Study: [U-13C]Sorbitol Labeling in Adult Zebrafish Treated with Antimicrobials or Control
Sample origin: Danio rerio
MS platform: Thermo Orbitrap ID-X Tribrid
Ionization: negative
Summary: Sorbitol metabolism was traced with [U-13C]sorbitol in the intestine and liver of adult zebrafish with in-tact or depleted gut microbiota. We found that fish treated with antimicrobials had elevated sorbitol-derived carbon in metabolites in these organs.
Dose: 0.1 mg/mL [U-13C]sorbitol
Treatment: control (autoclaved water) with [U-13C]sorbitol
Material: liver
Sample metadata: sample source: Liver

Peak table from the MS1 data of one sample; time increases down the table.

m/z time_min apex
151.043 2.79 4.3e3
120.039 2.81 2.1e4
124.040 2.81 3.6e3
75.009 2.81 3.0e3
186.113 2.82 2.7e4
156.005 2.82 2.9e3
141.019 2.85 1.0e4
116.935 2.85 3.1e3
145.087 2.86 8.6e3
376.307 2.87 1.4e4
148.906 2.88 3.3e3
88.040 2.89 6.5e3
172.958 2.90 4.0e3
377.310 2.90 3.1e3
73.030 2.91 5.5e4
121.030 2.91 4.6e4
155.874 2.91 4.7e3
151.043 2.92 5.4e3
109.041 2.92 4.4e3
166.054 2.92 3.4e3
82.041 2.92 3.1e3
114.936 2.93 1.1e4
146.969 2.93 3.9e3
155.005 2.93 3.3e3
267.108 2.94 1.8e4
146.908 2.94 1.3e4
159.066 2.94 8.2e3
147.030 2.94 4.1e3
148.906 2.94 3.8e3
118.993 2.95 1.1e4
498.326 2.95 3.3e3
128.010 2.97 3.1e3
286.041 2.97 2.9e3
143.991 2.98 6.8e3
113.024 2.98 3.5e3
148.906 2.98 2.8e3
115.040 2.99 9.1e4
102.056 3.00 3.0e3
83.025 3.02 1.0e5
143.021 3.02 3.1e3
201.025 3.02 3.0e3
76.970 3.03 3.6e3
281.060 3.05 8.6e3
134.866 3.05 4.3e3
133.992 3.06 2.3e4
116.972 3.06 3.8e3
114.936 3.10 1.2e4
235.083 3.10 4.5e3
106.041 3.10 3.4e3
155.005 3.10 2.8e3
125.024 3.12 4.2e3
146.969 3.12 3.5e3
234.081 3.13 8.4e4
147.066 3.13 2.0e4
297.076 3.13 7.3e3
177.023 3.14 3.2e4
131.071 3.14 5.0e3
105.038 3.14 3.3e3
120.038 3.15 2.6e4
75.009 3.15 4.1e3
127.003 3.18 1.5e4
212.002 3.19 1.1e4
128.010 3.20 3.6e3
142.051 3.22 3.1e4
98.061 3.22 8.3e3
117.019 3.22 3.4e3
99.009 3.23 1.7e4
242.176 3.23 3.2e3
94.981 3.24 7.5e4
83.014 3.24 3.7e3
137.035 3.25 4.6e3
127.004 3.26 4.7e4
155.005 3.26 3.6e3
326.111 3.30 1.9e4
329.085 3.30 6.1e3
155.005 3.30 3.5e3
162.982 3.31 3.7e4
208.987 3.32 2.9e3
266.089 3.32 2.8e3
134.047 3.33 1.1e5
151.043 3.33 5.1e3
161.045 3.34 5.3e3
134.048 3.36 1.1e5
197.043 3.36 8.1e3
151.061 3.38 1.2e4
147.030 3.38 3.5e3
142.998 3.40 2.9e3
94.981 3.44 7.6e4
112.052 3.44 2.7e4
151.043 3.44 5.2e3
127.897 3.44 3.7e3
99.009 3.46 1.9e4
87.045 3.46 8.2e3
110.976 3.46 4.0e3
71.050 3.46 2.9e3
114.936 3.48 1.4e4
97.029 3.48 3.3e3
146.969 3.49 4.4e3
73.030 3.51 3.9e4
173.423 3.51 3.1e3
151.043 3.53 4.9e3
185.043 3.54 3.3e3
114.936 3.55 1.2e4
98.025 3.55 5.8e3
75.009 3.56 6.4e3
114.019 3.57 2.8e3
143.035 3.58 5.7e3
173.423 3.58 3.0e3
147.030 3.61 3.3e3
73.030 3.63 9.2e4
128.010 3.63 3.1e3
172.098 3.64 7.6e3
85.029 3.65 4.7e3
279.039 3.65 3.6e3
99.006 3.65 3.1e3
136.891 3.67 8.2e3
121.039 3.67 3.7e3
134.895 3.68 4.3e4
68.996 3.68 3.3e4
306.058 3.69 1.4e4
243.062 3.69 1.3e4
116.072 3.69 9.4e3
303.083 3.69 5.1e3
114.936 3.74 1.1e4
131.071 3.74 1.0e4
185.009 3.74 3.2e3
142.020 3.75 1.6e4
87.009 3.76 4.1e4
118.993 3.76 1.1e4
99.009 3.77 1.7e4
122.025 3.77 4.6e3
147.030 3.77 3.3e3
151.043 3.78 5.7e3
87.003 3.79 4.3e3
231.943 3.83 3.3e3
162.982 3.84 3.8e4
88.041 3.84 3.6e3
92.026 3.84 3.6e3
75.009 3.85 3.1e3
141.020 3.86 1.1e4
155.004 3.86 3.1e3
101.024 3.87 9.1e4
119.947 3.87 1.2e4
141.019 3.87 1.2e4
217.034 3.87 4.6e3
129.092 3.87 2.8e3
173.082 3.88 2.8e4
136.028 3.88 4.3e3
92.025 3.89 1.2e4
117.056 3.89 4.1e3
220.008 3.89 3.8e3
173.424 3.89 2.9e3
101.025 3.90 1.1e5
114.936 3.90 8.8e3
121.944 3.90 3.5e3
192.989 3.90 3.3e3
102.056 3.90 2.8e3
357.102 3.91 4.3e3
87.010 3.92 2.8e3
111.020 3.93 2.9e3
87.045 3.94 6.5e3
143.035 3.94 5.8e3
99.009 3.96 1.3e4
171.114 3.96 5.0e3
195.033 3.97 1.1e4
208.985 3.98 5.5e3
87.045 3.99 4.0e3
173.423 3.99 3.0e3
75.009 3.99 3.0e3
114.936 4.01 9.6e3
131.035 4.01 9.1e3
147.030 4.01 3.6e3
94.981 4.02 9.3e4
141.020 4.02 8.0e3
253.092 4.02 6.3e3
134.866 4.03 4.0e3
142.998 4.03 3.7e3
166.054 4.06 3.7e3
94.981 4.07 1.1e5
141.020 4.08 9.3e3
228.993 4.10 1.8e4
139.038 4.10 1.3e4
76.970 4.10 8.6e3
208.987 4.10 2.9e3
226.997 4.11 9.9e4
71.014 4.11 5.2e4
226.012 4.11 3.5e3
115.077 4.12 3.4e3
114.936 4.13 9.8e3
99.009 4.14 2.3e4
94.981 4.15 1.0e5
227.999 4.16 3.4e3
88.041 4.19 4.3e3
111.020 4.21 3.0e3
126.905 4.23 5.3e3
114.936 4.24 1.1e4
124.984 4.25 3.2e4
258.044 4.27 3.2e4
121.031 4.27 3.1e3
128.035 4.28 1.1e4
